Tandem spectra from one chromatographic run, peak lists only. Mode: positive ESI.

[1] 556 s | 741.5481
HIGH [>30%]	741.549
LOW [<5%]	175.133 206.144 243.176 267.835 272.197 279.231 289.216 290.188 351.230 423.318 485.287 486.303 505.288 515.339 526.817 533.373 558.396 653.482 662.968 668.861 704.461 721.472 737.547 737.647 738.619 739.505 739.563

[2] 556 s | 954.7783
HIGH [>30%]	145.122 289.237 954.787
MID [5-30%]	217.183 218.183 290.238 361.290 433.362 483.316 505.402 506.380 577.460 577.538 649.525 650.532 651.541 722.578 793.644 868.415 931.314 937.683 937.742 938.753 939.764
LOW [<5%]	236.120 794.647 819.223 950.730

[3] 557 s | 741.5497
HIGH [>30%]	741.550
LOW [<5%]	115.076 177.114 233.174 270.213 313.316 378.928 385.227 411.366 485.299 583.408 596.413 609.411 687.790 688.467 700.964 712.961 713.494 719.625 737.499 737.545 737.585 737.639 737.756 738.450 738.541 738.635 739.551

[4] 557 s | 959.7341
HIGH [>30%]	959.736
MID [5-30%]	145.118 289.235 955.790
LOW [<5%]	87.046 146.125 157.120 217.181 225.112 235.217 284.285 290.259 297.263 327.867 361.303 391.322 434.359 437.197 506.426 578.468 759.625 814.040 935.017 938.742 955.699 956.773 957.666 957.796

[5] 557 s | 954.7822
HIGH [>30%]	145.121 954.780
MID [5-30%]	81.067 87.042 117.966 146.123 217.176 218.182 289.243 308.297 310.320 361.298 433.352 505.418 506.434 577.459 578.462 649.031 649.503 650.640 819.114 865.698 937.746 938.766 939.780 947.360 951.675 952.151

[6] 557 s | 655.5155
HIGH [>30%]	655.512
MID [5-30%]	173.133 177.110 186.123 247.826 281.273 289.162 308.288 310.308 311.313 336.260 344.215 489.319 605.331 652.924 653.356 653.395 653.457 653.536 653.619 653.676 653.757
LOW [<5%]	108.094 158.124 202.121 397.268 438.304 652.535

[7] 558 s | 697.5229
HIGH [>30%]	697.523
LOW [<5%]	97.096 99.046 166.128 190.908 289.139 293.191 340.272 344.772 357.930 360.279 365.123 435.959 443.291 504.440 639.084 649.168 653.667 693.471 693.556 693.934 694.466 694.541 694.584 695.004 695.339 695.436 695.524

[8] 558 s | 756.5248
HIGH [>30%]	756.528
MID [5-30%]	108.084 117.079 123.043 127.073 161.137 175.135 226.163 282.046 282.288 283.279 306.250 321.259 325.121 367.259 380.259 441.365 503.303 685.446 688.422 697.467 702.468 736.487 752.600 753.590 754.540 754.600 754.636

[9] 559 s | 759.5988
HIGH [>30%]	756.533 757.032 759.598
MID [5-30%]	89.060 390.319 702.138 715.222 755.842 756.176 756.829 757.522 757.582 758.026
LOW [<5%]	365.229 397.294 431.300 475.322 595.486 622.380 694.291 752.588 755.571 755.739 755.999 756.360 756.457 757.139 757.940

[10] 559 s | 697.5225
HIGH [>30%]	697.519
LOW [<5%]	103.076 115.074 149.043 159.130 175.133 190.905 223.144 231.154 233.173 280.851 283.266 347.919 364.286 380.281 386.235 461.750 469.312 530.410 656.435 659.707 667.488 693.412 693.862 694.799 695.438 695.488 695.534

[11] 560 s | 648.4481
HIGH [>30%]	645.493 646.495
MID [5-30%]	142.107 147.115 154.100 155.111 166.124 171.124 175.136 184.113 191.129 205.180 224.161 239.151 243.169 266.175 319.216 333.911 337.272 363.247 409.343 427.279 443.306 447.258 452.345 495.350 587.335 646.553

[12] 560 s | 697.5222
HIGH [>30%]	697.522
LOW [<5%]	101.099 113.069 117.090 119.092 137.107 163.148 175.136 190.901 233.176 233.798 253.847 263.715 283.263 308.125 308.199 343.902 349.196 374.288 533.420 665.396 694.476 694.510 694.599 695.004 695.436 695.522 695.592

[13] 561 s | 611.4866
HIGH [>30%]	609.412 611.485
MID [5-30%]	201.043 311.149 417.277 608.444 608.906 608.956 609.358 609.498 609.746 609.936
LOW [<5%]	89.062 122.095 147.114 177.113 224.172 267.149 297.283 310.310 351.254 367.108 423.200 452.280 459.215 547.351 571.019 608.603

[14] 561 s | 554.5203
HIGH [>30%]	254.246 264.268 282.279 536.505
MID [5-30%]	121.099 237.068 252.265 253.272 255.236 265.184 265.273 266.272 283.283 297.289 298.273 343.332 413.383 506.492 518.492 519.493 520.487 521.335 537.507 538.504 551.635 552.396 552.535 554.525

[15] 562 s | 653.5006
HIGH [>30%]	653.496
LOW [<5%]	101.089 143.105 145.080 171.121 200.175 207.213 232.108 233.182 239.246 253.185 266.246 308.230 309.887 314.246 353.351 405.771 417.188 468.318 502.342 574.404 596.889 645.512 649.779 650.080 650.532 651.410 651.563

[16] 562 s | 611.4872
HIGH [>30%]	611.482
MID [5-30%]	81.031 89.062 97.065 173.076 197.074 228.201 312.076 336.259 346.158 426.327 528.668 572.493 608.403 608.452 608.534 608.619 608.885 608.955 608.997 609.142 609.412 609.462 609.502 609.535 609.578 609.746 609.934

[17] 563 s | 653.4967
HIGH [>30%]	653.497
LOW [<5%]	85.064 117.092 155.099 175.133 176.790 202.136 214.137 247.835 283.264 291.225 299.747 397.305 430.779 528.269 541.284 603.420 605.443 638.954 650.435 650.506 650.971 651.387 651.417 651.502 651.573 651.792

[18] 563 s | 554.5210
HIGH [>30%]	264.268 265.273 282.281 536.503 537.509
MID [5-30%]	127.083 191.062 240.267 252.268 254.246 298.276 310.306 311.310 325.333 326.336 343.332 354.345 354.376 396.376 506.497 514.116 518.489 519.495 551.473 552.392 552.487 552.889 552.920

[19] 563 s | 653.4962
HIGH [>30%]	653.496
LOW [<5%]	81.033 117.092 125.095 175.133 177.112 185.081 202.164 220.127 272.908 300.746 314.745 348.291 357.179 397.291 409.272 438.308 461.293 511.348 567.597 567.876 636.601 646.724 650.521 651.354 651.398 651.513 651.563

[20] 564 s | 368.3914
HIGH [>30%]	113.072 130.099 368.390
MID [5-30%]	123.040 131.079 131.100 137.143 141.090 161.133 184.888 187.076 193.079 219.204 237.167 262.260 270.185 273.061 282.281 309.136 350.207 366.116

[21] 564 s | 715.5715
HIGH [>30%]	711.816 712.144 712.501 713.002 713.497 713.552 715.570
MID [5-30%]	90.062 97.102 115.077 195.156 229.144 283.262 293.179 313.197 338.244 377.270 382.264 577.497 658.799 661.436 711.479 711.522 711.759 712.578 713.362 713.442 714.010

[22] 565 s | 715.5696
HIGH [>30%]	712.497 713.004 713.494 713.548 715.570
MID [5-30%]	123.043 224.158 234.192 251.170 263.023 375.257 383.262 385.209 414.758 415.904 547.360 681.458 704.189 711.147 711.812 712.148 712.837 713.104 713.333 713.444 713.617 713.832 713.997

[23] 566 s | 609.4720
HIGH [>30%]	609.468
MID [5-30%]	607.527
LOW [<5%]	121.105 135.118 243.179 247.833 297.287 301.175 310.315 313.310 353.260 368.324 381.228 417.247 418.251 431.449 439.193 472.993 475.180 483.422 497.268 497.318 516.569 549.877 606.608 607.281 607.599 607.788

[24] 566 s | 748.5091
HIGH [>30%]	748.509
MID [5-30%]	81.064 108.086 132.094 135.119 181.104 255.116 262.260 280.275 283.264 381.177 420.243 479.259 483.826 488.314 510.314 619.422 645.489 678.437 692.136 704.721 744.558 745.503 745.562 745.827 746.061 746.181 746.512

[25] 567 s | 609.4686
HIGH [>30%]	609.472
MID [5-30%]	606.596 607.529
LOW [<5%]	111.082 113.129 154.056 197.086 214.189 280.136 297.121 299.240 303.946 310.292 321.998 375.366 389.250 439.202 500.339 520.804 545.877 547.564 555.435 605.949 606.962 607.303 607.392 607.488 607.591

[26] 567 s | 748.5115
HIGH [>30%]	748.510
MID [5-30%]	283.261 745.549 745.932 746.029 746.173 746.540
LOW [<5%]	166.127 177.166 205.147 233.170 263.168 273.203 284.265 307.128 329.256 377.212 378.213 381.208 455.337 530.357 567.394 661.445 697.470 730.555 744.590 745.508 745.824

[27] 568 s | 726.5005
HIGH [>30%]	726.496
MID [5-30%]	85.103 283.267 723.472 724.024 724.530
LOW [<5%]	83.087 99.118 129.092 175.097 177.123 187.149 223.215 228.143 262.191 327.263 358.772 397.280 411.358 445.271 453.263 489.824 551.369 683.400 712.081 723.553 724.092

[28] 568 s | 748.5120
HIGH [>30%]	748.512
MID [5-30%]	283.262 284.265 745.505 745.841 746.037 746.518
LOW [<5%]	89.057 103.077 113.061 117.089 137.114 163.143 219.153 288.702 304.196 343.327 351.193 390.260 424.339 445.666 554.872 602.556 651.843 744.508 746.181 746.476 746.594

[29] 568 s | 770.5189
HIGH [>30%]	770.527
MID [5-30%]	89.062 115.108 161.093 221.137 242.186 267.177 292.874 339.751 369.346 415.020 454.271 465.418 469.336 497.340 497.382 500.855 513.312 547.364 732.445 752.601 753.615 766.930 767.545 767.586 767.626 768.536 768.569

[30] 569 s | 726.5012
HIGH [>30%]	726.501
MID [5-30%]	108.086 283.262 723.489 723.538 724.033 724.530
LOW [<5%]	115.075 175.129 213.107 219.796 220.165 243.171 249.128 283.293 284.258 314.238 361.229 417.248 577.376 618.943 674.482 685.443 723.137 724.459
